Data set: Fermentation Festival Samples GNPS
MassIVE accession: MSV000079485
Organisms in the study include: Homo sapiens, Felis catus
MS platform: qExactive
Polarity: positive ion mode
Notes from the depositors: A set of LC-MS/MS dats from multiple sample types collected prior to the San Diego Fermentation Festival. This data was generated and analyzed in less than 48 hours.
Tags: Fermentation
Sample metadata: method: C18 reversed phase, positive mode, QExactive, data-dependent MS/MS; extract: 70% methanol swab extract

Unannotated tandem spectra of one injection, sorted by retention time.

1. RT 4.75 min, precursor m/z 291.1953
109.1014:35 119.0857:17 137.0959:48 145.1010:23 163.1117:42 165.0910:22 171.1166:20 179.1066:23 189.1270:29 191.1064:16 207.1377:85 245.1895:48 273.1845:43 291.1944:100

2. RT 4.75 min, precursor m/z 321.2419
105.0702:16 107.0859:15 109.0650:18 109.1015:12 119.0857:13 133.1012:13 165.1272:100 177.1276:13 187.1475:12 205.1586:14 237.1482:24 261.2209:67 303.2312:55 321.2420:60

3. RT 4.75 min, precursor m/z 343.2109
107.0859:13 109.1014:100 119.0856:23 121.1013:17 125.0961:62 135.0805:9 135.1168:17 137.0960:65 145.1008:9 155.1065:68 163.1115:26 171.1012:20 189.1119:52 227.1272:18

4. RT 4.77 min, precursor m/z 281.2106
107.0858:15 109.1014:19 119.0856:10 121.1012:11 125.0961:9 133.1011:9 137.0960:28 147.1166:12 149.0960:8 151.1116:68 165.1272:13 207.1376:8 263.2002:100 281.2106:86

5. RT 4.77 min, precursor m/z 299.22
105.0337:5 107.0859:5 109.1014:9 119.0856:4 121.1013:4 125.0961:4 137.0961:10 147.1167:6 151.1117:25 155.1065:5 163.0750:5 165.1272:6 263.2002:76 281.2107:100

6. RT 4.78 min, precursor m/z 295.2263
107.0859:58 109.1015:42 111.0807:27 119.0856:29 121.1014:36 125.0962:38 133.1010:39 135.1167:34 147.1166:37 149.1321:31 161.1323:26 179.1426:33 277.2158:100 295.2261:45

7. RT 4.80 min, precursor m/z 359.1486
105.0338:71 107.0498:3 121.0285:78 163.0752:90 179.0701:100

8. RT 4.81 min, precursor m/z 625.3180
125.0961:4 189.1116:6 211.0938:45 227.1273:21 249.1097:3 381.1797:2 415.2343:3 437.2140:80 455.2186:2 625.3182:100

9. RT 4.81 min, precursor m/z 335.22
105.0337:100 106.0371:28 149.0596:89 150.0629:41 151.0650:11 152.0676:5 179.0011:6 197.0119:29 198.0152:8 215.0223:8 267.0535:13 268.0569:7 285.0638:3 335.2186:34

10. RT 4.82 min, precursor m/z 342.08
105.0338:100 106.0370:3 149.0596:80 150.0628:3 150.9839:9 182.9739:3 194.9734:3 212.9842:8 220.9893:8 238.9997:18 265.0153:16 283.0258:29

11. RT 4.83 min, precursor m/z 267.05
105.0338:9 109.1012:3 147.1167:2 155.0700:3 160.9905:3 179.0013:22 197.0119:100 214.9857:4 215.0224:36 267.0536:13

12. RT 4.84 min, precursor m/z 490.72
105.0338:81 149.0596:100 197.0119:10 215.0222:3 267.0535:13 273.0772:6 285.0641:4 327.0537:4 334.0956:65 345.0638:5 371.0796:33 389.0897:4 475.1057:83 476.1090:6

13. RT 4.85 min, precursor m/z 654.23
337.1041:55 338.1075:98 339.1101:100 340.1127:51

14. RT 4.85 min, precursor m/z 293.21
107.0859:30 109.1014:29 119.0854:24 121.1012:25 131.0861:21 137.0959:29 145.1009:22 149.0959:30 151.1117:100 163.1115:44 177.1271:28 223.1326:26 275.2001:48 293.2104:99

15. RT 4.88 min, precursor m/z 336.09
105.0338:100 106.0371:13 149.0596:88 150.0630:17 151.0653:8 152.0676:3 182.9947:4 197.0121:5 198.0156:3 201.0048:19 219.0154:5 271.0464:11 289.0557:2 331.0450:2

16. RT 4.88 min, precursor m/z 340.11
105.0339:12 129.9318:1 149.0597:9 150.0348:1 208.9912:1 219.1362:1 243.0671:1 259.1685:17 340.1128:100

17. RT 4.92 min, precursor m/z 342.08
105.0338:100 106.0371:4 149.0596:79 150.0630:6 150.9840:8 194.9733:3 212.9838:6 220.9893:7 238.9997:16 265.0150:17 283.0260:28

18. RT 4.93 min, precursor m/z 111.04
107.1716:100

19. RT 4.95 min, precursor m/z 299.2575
107.0857:39 109.1014:100 111.1170:53 119.0856:38 121.1013:48 123.1169:72 133.1011:65 135.1167:38 137.1323:37 141.1272:72 147.1166:47 155.1429:83 161.1323:49 245.2258:69

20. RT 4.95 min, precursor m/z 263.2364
105.0701:19 107.0857:20 109.1014:52 119.0856:23 121.1013:31 123.1168:31 133.1011:35 135.1167:28 147.1166:30 149.1323:20 161.1323:29 175.1478:27 245.2259:100 263.2365:95

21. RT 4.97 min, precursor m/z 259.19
107.0857:20 111.0807:2 125.0961:100 135.0804:11 143.1064:11 153.0908:12 171.1013:21 189.1118:62 241.2712:2

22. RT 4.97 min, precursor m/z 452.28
104.1073:99 121.1012:3 124.9998:17 135.1167:3 155.0104:6 181.0258:26 184.0731:38 237.2212:4 240.0993:21 280.2630:8 311.2576:100

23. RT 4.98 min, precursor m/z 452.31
104.1073:100 109.1014:2 121.1012:4 124.9999:18 135.1162:3 155.0101:6 181.0258:30 184.0732:43 237.2215:4 240.0990:24 280.2628:8 311.2576:99 452.3138:50

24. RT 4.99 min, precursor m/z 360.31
107.0858:6 109.1015:10 121.1011:6 125.0958:7 133.1011:6 155.1066:6 252.2684:9 264.2681:28 265.2521:26 282.2787:100 300.2887:12 324.2892:8 342.3015:12 360.3089:5

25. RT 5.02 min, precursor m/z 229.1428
109.1015:11 117.0184:100 173.0808:5 229.1410:10

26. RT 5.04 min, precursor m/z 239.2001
105.0338:25 107.0858:26 109.1014:100 111.1171:23 119.0857:27 121.1013:37 123.1169:53 133.1011:39 137.0961:26 137.1323:26 147.1167:38 193.1947:23 203.1792:96 221.1896:52

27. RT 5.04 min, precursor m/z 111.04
111.0443:38 111.0807:100 111.0918:20

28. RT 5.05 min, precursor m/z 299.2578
107.0858:45 109.1014:100 111.1171:47 119.0856:36 121.1013:35 123.1169:83 133.1012:58 135.1166:29 137.1324:41 141.1272:96 147.1168:39 155.1429:94 161.1324:42 245.2261:62

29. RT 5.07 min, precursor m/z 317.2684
107.0857:42 109.1015:100 111.1171:47 119.0857:40 121.1012:39 123.1169:62 133.1012:60 137.1324:30 141.1272:55 147.1165:56 149.1323:30 155.1430:53 161.1324:48 245.2261:58

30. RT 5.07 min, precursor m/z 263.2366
107.0858:24 109.1014:50 119.0856:21 121.1013:30 123.1169:29 133.1012:39 135.1168:21 147.1167:31 149.1325:21 161.1324:31 163.1478:20 175.1479:23 245.2260:100 263.2365:90

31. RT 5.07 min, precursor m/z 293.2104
107.0858:11 119.0857:11 121.1012:13 145.1010:14 149.0960:30 151.1117:16 163.1115:44 165.1273:12 177.1273:11 179.1429:15 223.1326:37 247.2054:19 275.2002:30 293.2106:100

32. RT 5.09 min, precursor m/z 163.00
105.0338:21 116.9663:27 119.0492:7 139.9820:100 145.0648:3

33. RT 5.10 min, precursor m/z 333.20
105.0338:14 106.0371:6 149.0597:100 150.0630:91 315.1931:7 333.2031:35

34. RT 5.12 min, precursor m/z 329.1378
105.0337:15 119.0492:31 149.0595:74 163.0751:100

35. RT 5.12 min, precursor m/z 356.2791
109.1013:5 121.1012:10 135.1166:7 142.1589:100 167.1426:6 184.1693:21 233.2259:7 261.2208:18 278.2474:12 279.2312:6 296.2579:64 320.2575:6 338.2681:15 356.2788:23

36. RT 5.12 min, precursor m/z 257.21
107.0857:63 109.1013:99 111.1172:36 113.0964:100 121.1012:50 123.1168:78 133.1009:45 137.1327:42 147.1165:36 161.1324:27 193.1951:34 203.1793:88 211.2053:28 221.1900:27

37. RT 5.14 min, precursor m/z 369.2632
105.0701:9 107.0858:23 109.1014:9 119.0857:10 121.1013:28 133.1012:14 135.1168:38 147.1165:9 149.1324:16 151.1117:15 159.1164:6 161.1323:19 179.1428:100 277.2157:25

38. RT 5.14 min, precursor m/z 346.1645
105.0338:6 119.0492:22 149.0596:74 163.0752:100

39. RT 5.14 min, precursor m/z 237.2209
107.0859:36 109.0650:21 109.1014:48 111.0806:13 111.1171:15 121.1013:64 123.1168:36 135.1167:77 137.1325:26 149.1324:56 163.1480:37 177.1636:13 219.2105:95 237.2209:100

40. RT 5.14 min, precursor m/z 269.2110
107.0858:11 109.1014:30 121.1013:12 123.1168:9 127.1118:20 133.1015:10 135.1167:21 137.0959:13 141.0908:100 149.1325:14 151.1117:12 153.1271:10 155.1071:9 251.2008:22

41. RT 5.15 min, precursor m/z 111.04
111.0442:27 111.0807:100 111.0918:18

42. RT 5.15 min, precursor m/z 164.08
105.0337:1 106.0370:3 113.9638:1 116.9663:1 117.9663:3 119.0493:9 120.0526:36 139.9821:3 140.9818:12 164.0786:100

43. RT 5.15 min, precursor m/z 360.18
105.0337:16 105.0700:2 149.0596:100 163.0752:15 167.1425:4 177.0909:72 279.2313:8 307.2258:3

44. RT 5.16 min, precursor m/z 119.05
106.0413:2 107.0494:4 109.0650:40 119.0493:100

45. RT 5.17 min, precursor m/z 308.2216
107.0858:10 109.1015:3 125.0960:12 135.0805:6 138.1276:5 153.0913:5 164.1067:34 189.1119:3 192.1380:100 197.0119:3 262.2158:11 290.2110:55

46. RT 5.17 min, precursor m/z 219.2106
107.0859:34 109.1015:20 119.0856:3 121.1013:49 123.1168:15 135.1168:60 137.1321:9 149.1324:47 159.1165:4 163.1480:32 172.9513:4 177.1635:11 203.1427:12 219.2101:100

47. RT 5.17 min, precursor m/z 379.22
175.0154:100 193.0259:34 249.0882:23

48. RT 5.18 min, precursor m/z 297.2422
107.0858:56 109.1013:100 121.1013:72 123.1169:59 133.1012:31 135.1167:62 137.1322:35 149.0959:29 149.1324:43 155.1429:41 161.1324:25 243.2105:32 261.2210:65 279.2316:48

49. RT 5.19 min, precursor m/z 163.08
105.0338:44 116.9665:13 119.0493:61 139.9820:100 145.0645:3

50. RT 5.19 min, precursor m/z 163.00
105.0338:62 107.0857:2 116.9664:27 119.0493:43 139.9820:100 145.0646:3

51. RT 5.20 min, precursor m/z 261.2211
121.1013:26 131.0853:17 133.1012:15 135.1167:23 147.1168:16 149.0232:14 149.1324:17 159.1165:16 161.1321:16 163.1479:27 173.1322:20 187.1479:16 243.2103:100 261.2211:81

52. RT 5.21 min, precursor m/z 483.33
123.0805:55 125.0961:24 171.1024:7 189.1119:24 287.1996:11 293.2101:9 307.2268:8 383.2930:16 401.3043:47 411.2886:27 419.3148:33 429.2991:100 447.3095:52 465.3222:15

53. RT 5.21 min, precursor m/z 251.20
105.0701:31 107.0858:35 109.1013:36 121.1012:43 123.1169:19 125.0961:100 131.0851:14 133.1010:14 135.0805:15 135.1168:46 149.1323:15 191.1788:21 233.1892:17 251.2001:38

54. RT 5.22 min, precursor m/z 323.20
109.0051:3 136.9996:100 155.0101:17 193.0622:2 211.0726:19

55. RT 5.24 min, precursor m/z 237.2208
107.0858:36 109.1014:52 111.0806:15 111.1170:14 121.1013:72 123.1170:38 125.0959:10 135.1167:77 137.1324:20 149.1324:53 163.1480:35 177.1633:12 219.2106:100 237.2210:92

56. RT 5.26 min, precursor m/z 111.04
111.0440:35 111.0807:100 111.0919:31 111.1608:5

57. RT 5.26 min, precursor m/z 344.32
109.1014:10 111.1169:2 123.1169:4 240.2680:4 254.2838:18 266.2838:15 284.2943:100

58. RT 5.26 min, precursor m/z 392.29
149.0232:100 150.0266:49 163.0751:3 167.0338:6 168.0369:3

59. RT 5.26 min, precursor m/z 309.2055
107.0858:33 109.1014:27 125.0961:19 135.0804:21 151.1116:19 153.0909:17 165.0908:100 171.1014:31 177.1272:14 179.1064:34 193.1221:59 245.1896:49 263.2000:28 291.1949:64

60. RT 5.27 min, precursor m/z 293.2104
105.0701:22 107.0858:39 109.1015:28 119.0857:23 125.0961:60 133.1011:21 149.0959:63 151.1115:66 163.1114:32 177.1269:22 179.1428:90 247.2052:27 275.2000:68 293.2101:100

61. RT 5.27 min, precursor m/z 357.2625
109.1016:9 121.1012:6 123.1168:12 135.1168:8 141.1273:27 209.1537:19 225.1479:7 237.1479:28 275.2368:10 293.2467:35 303.2312:24 321.2417:100 339.2513:7 357.2608:73

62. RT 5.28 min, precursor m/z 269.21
107.0858:50 109.1015:48 121.1012:100 123.1169:36 135.1167:87 139.1116:16 149.0960:19 149.1322:32 205.1947:68 215.1790:29 223.2050:38 233.1900:33 251.2007:24 269.2095:54

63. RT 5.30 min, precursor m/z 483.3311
109.0650:40 125.0962:7 135.1167:6 189.1116:8 277.2163:6 311.2574:49 321.2416:6 383.2936:11 401.3045:53 411.2885:22 419.3154:33 429.2992:100 447.3091:53 465.3230:8

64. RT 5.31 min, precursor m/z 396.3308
133.0859:100 151.0964:10 177.1121:14 195.1227:7 239.1486:32

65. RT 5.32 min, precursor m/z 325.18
109.1013:3 110.9842:3 138.9790:32 156.9895:100 213.0520:19

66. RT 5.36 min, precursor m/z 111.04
111.0443:38 111.0807:100 111.0919:20

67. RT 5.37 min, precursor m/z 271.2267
109.1014:100 111.1170:53 121.1012:43 123.1169:71 133.1012:45 135.1168:67 137.1322:47 147.1166:48 151.1478:31 161.1322:41 207.2106:42 217.1949:59 225.2209:26 271.2260:33

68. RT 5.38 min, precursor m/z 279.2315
107.0858:22 109.1014:100 119.0856:13 121.1013:30 123.1169:52 131.0855:22 133.1009:13 135.1168:24 137.1324:44 149.1324:24 151.1481:14 159.1168:15 173.1321:35 279.2316:28

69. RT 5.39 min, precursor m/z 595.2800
109.1015:3 120.9660:4 176.9921:17 195.0033:5 203.0525:18 265.0080:47 283.0185:91 313.2732:100 353.2661:7 357.0555:8 415.2215:69 433.2320:24 577.2677:4 595.2745:21

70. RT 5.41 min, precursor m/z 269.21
107.0858:41 109.1014:32 121.1013:100 123.1168:28 133.1012:13 135.1168:68 137.1323:11 149.0961:9 149.1324:27 205.1949:63 215.1791:31 223.2060:12 233.1897:22 251.2000:11

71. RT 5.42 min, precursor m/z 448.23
105.0338:31 149.0596:45 163.0751:100

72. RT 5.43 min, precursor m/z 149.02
105.0338:100 121.0286:5 149.0234:37

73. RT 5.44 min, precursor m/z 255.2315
107.0860:52 109.1015:55 111.0806:32 111.1169:40 121.1012:92 123.1171:31 125.0962:38 135.1167:100 139.1113:40 149.1326:76 163.1481:72 177.1639:25 219.2101:66 237.2217:35

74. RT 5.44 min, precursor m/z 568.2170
105.0337:13 149.0596:100 193.0857:13

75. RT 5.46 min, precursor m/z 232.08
105.0338:100 106.0371:3 163.0752:3 179.0012:14 197.0119:65 215.0224:23

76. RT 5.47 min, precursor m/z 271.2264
107.0857:15 109.1015:78 111.1170:18 113.0962:41 119.0856:18 121.1012:20 123.1169:29 127.1118:100 133.1012:20 135.1167:16 147.1170:17 151.1477:15 217.1950:33 225.2211:16

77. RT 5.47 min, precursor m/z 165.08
105.0338:81 106.0371:81 107.0395:100 165.0809:99

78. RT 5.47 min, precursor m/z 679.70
105.0338:7 163.0750:9 319.1939:67 320.1982:3 328.1803:3 337.1086:4 337.2045:100 338.2077:4 355.2145:12 365.1349:7 381.1006:3 399.1113:5 557.3131:3 661.3372:8

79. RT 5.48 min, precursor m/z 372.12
105.0338:100 106.0371:17 163.0751:32 164.0786:7 183.0109:2 191.0001:2 192.9954:3 237.0051:3 239.0007:4 295.0246:2 321.0065:2

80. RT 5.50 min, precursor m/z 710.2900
243.0995:3 244.1027:3 365.1355:53 366.1389:98 367.1415:100 368.1441:50

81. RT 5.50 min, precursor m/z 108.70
107.0861:100

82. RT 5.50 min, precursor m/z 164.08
105.0338:42 106.0371:100 164.0786:54

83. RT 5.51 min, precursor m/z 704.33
105.0338:27 106.0371:9 163.0752:100 164.0786:50 165.0808:11 261.0233:2 301.0561:3 302.0572:3

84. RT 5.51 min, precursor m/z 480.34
104.1073:100 109.1014:2 124.9998:20 155.0101:4 181.0257:27 184.0731:41 240.0990:23 265.2521:2 308.2940:6 339.2888:57 480.3445:39

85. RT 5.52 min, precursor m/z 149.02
105.0338:100 121.0285:7 149.0233:48

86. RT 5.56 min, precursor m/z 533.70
105.0337:100 106.0373:6 133.0860:20 163.0751:85 301.1092:7 372.3142:5 381.1005:38 399.1104:21 407.2114:5 500.7300:6 503.1376:75 504.1372:18 515.3508:8 515.9429:5

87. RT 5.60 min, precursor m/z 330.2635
111.0806:100 121.1014:28 123.0805:62 133.1011:29 135.1168:39 139.0752:36 147.1168:31 149.1327:30 157.0858:66 175.0964:76 231.2101:35 249.2210:36 277.2158:67 295.2263:31

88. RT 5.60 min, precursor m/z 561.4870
109.1014:49 123.1168:30 133.0859:37 135.1167:20 173.1323:18 293.2470:28 307.2629:36 321.2782:29 391.3562:18 405.3721:29 419.3878:35 463.3772:20 543.4760:49 561.4866:100

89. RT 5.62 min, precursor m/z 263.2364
107.0858:18 109.1014:59 119.0857:23 121.1013:28 123.1169:34 133.1012:33 135.1167:21 147.1166:26 149.1323:22 161.1323:27 163.1480:23 175.1479:23 245.2260:100 263.2365:100

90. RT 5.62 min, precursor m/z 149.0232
105.0338:9 111.0442:1 121.0285:17 149.0232:100

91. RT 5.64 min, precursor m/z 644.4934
111.1170:7 113.1328:2 117.0912:12 131.0702:5 133.0859:100 175.0958:2 177.1120:20 365.1364:2 366.1392:3 447.3448:2
